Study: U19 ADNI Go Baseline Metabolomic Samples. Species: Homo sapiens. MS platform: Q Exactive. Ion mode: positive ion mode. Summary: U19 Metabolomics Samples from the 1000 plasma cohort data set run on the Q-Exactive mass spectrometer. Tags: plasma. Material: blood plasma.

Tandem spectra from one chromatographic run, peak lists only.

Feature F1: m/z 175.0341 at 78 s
55.9351=17
59.9066=4
72.9378=6
78.9975=7
86.0969=6
88.9689=15
92.9008=5
97.0080=19
106.9921=58
107.9508=14
111.9684=5
125.0025=73
126.9556=6
128.9507=100
129.0910=5
133.9268=7
134.9616=6
135.9451=46
146.9611=35
148.0185=10
151.9372=23
153.9558=13
158.0028=49
158.9614=14
175.0337=37

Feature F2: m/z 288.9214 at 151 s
90.9771=100
164.9206=14
220.9339=29
263.2216=5

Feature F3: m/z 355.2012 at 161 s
58.0660=2
80.9483=6
82.9453=6
90.9771=42
92.8924=4
96.9219=3
103.9886=3
172.0264=3
174.9667=3
175.1027=3
177.8319=3
184.9558=3
198.1276=10
220.9343=24
288.9216=10
292.9817=4
308.8993=7
313.1906=5
334.7911=3
355.2011=100

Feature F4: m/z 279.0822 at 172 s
52.9300=7
53.9059=6
80.9484=95
82.9454=37
90.9770=35
144.9269=7
149.0232=26
164.9205=11
164.9299=7
201.0465=9
219.0568=100
220.0601=8
261.0722=7

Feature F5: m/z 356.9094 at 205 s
53.0795=4
80.9483=8
82.9454=7
90.9771=100
193.8249=6
220.9344=55
247.8158=5
249.1847=6
256.1824=5
260.7799=5
288.9215=22
293.0699=6

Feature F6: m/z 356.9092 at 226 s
80.9486=13
90.9771=100
96.9224=5
144.1605=5
176.1872=6
220.9343=62
223.1844=5
285.9363=5
288.9216=26
324.9918=5
341.6998=6

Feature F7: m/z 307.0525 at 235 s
80.9484=10
90.9771=20
238.1610=4
263.0628=21
264.0667=4
285.7715=4
304.3304=4
307.0522=100

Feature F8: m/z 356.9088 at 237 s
80.9485=9
82.9454=5
90.9771=100
133.8256=4
220.8034=4
220.9344=56
224.8466=4
257.2884=5
288.3203=4
288.9215=17
289.9253=7
298.9462=4
331.8943=5
339.3022=5

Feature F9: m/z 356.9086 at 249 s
80.9485=9
90.9771=100
220.9342=49
223.8577=4
258.1776=4
288.9213=21

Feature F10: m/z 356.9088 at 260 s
80.9484=13
82.9454=7
90.9771=100
155.9727=4
215.2568=5
220.9343=58
270.1933=4
288.9214=21

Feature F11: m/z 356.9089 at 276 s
80.9484=9
82.9455=8
90.9771=100
96.9220=5
171.0506=4
220.9342=61
230.8351=5
288.9213=20
349.6733=4
352.0758=5

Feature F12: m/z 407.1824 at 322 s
56.9944=2
80.9483=6
90.9771=23
128.8355=2
134.9964=2
135.0025=3
158.9641=3
220.9344=8
225.0014=2
242.8012=3
265.1030=3
340.1926=2
407.1823=100

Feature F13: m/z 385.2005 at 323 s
80.9484=6
90.9770=14
133.0648=100
134.0681=11

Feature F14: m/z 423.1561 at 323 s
64.9780=4
80.9484=20
82.9454=21
90.9771=100
155.1830=4
158.9638=6
197.8618=4
218.9194=8
220.9343=42
260.1898=5
281.3092=4
288.9216=31
308.8713=6

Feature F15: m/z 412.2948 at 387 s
80.9484=5
90.9770=18
376.3179=100
377.3214=22
412.2944=7

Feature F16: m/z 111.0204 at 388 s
70.0658=6
77.9994=6
87.0045=100
88.0047=71
89.0024=27
96.0096=18
97.0099=30
98.0076=23
106.0152=5

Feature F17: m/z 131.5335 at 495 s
88.0047=100
89.0024=43
97.0099=53
98.0076=23
111.0204=5
115.9642=39
116.9719=5
117.9596=17

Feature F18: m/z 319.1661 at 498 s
90.9770=7
184.8886=21
213.1129=2
222.9211=1
237.1133=1
250.9149=1
252.8758=2
278.1391=1
319.1660=100

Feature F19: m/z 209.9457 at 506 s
64.0165=28
80.9484=31
84.9602=100
85.9637=17
86.9563=16
86.9646=9
88.9531=19
100.9581=6
102.9707=17
118.0352=9
125.9864=10
126.9898=7
128.0198=9
129.9800=6
143.0497=5
143.9970=21
144.9825=10
145.0002=18
146.0297=94
147.0251=10
147.0308=8
147.9896=11
148.0272=5
151.0392=13
164.0404=13
167.0814=6
192.1014=8
201.2175=5

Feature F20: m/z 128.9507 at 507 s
77.9993=7
86.0068=8
87.0045=100
96.0097=12
111.9686=4
113.9638=66

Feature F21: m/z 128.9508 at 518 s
77.9993=8
86.0068=6
87.0045=100
96.0097=12
111.9685=5
113.9638=72
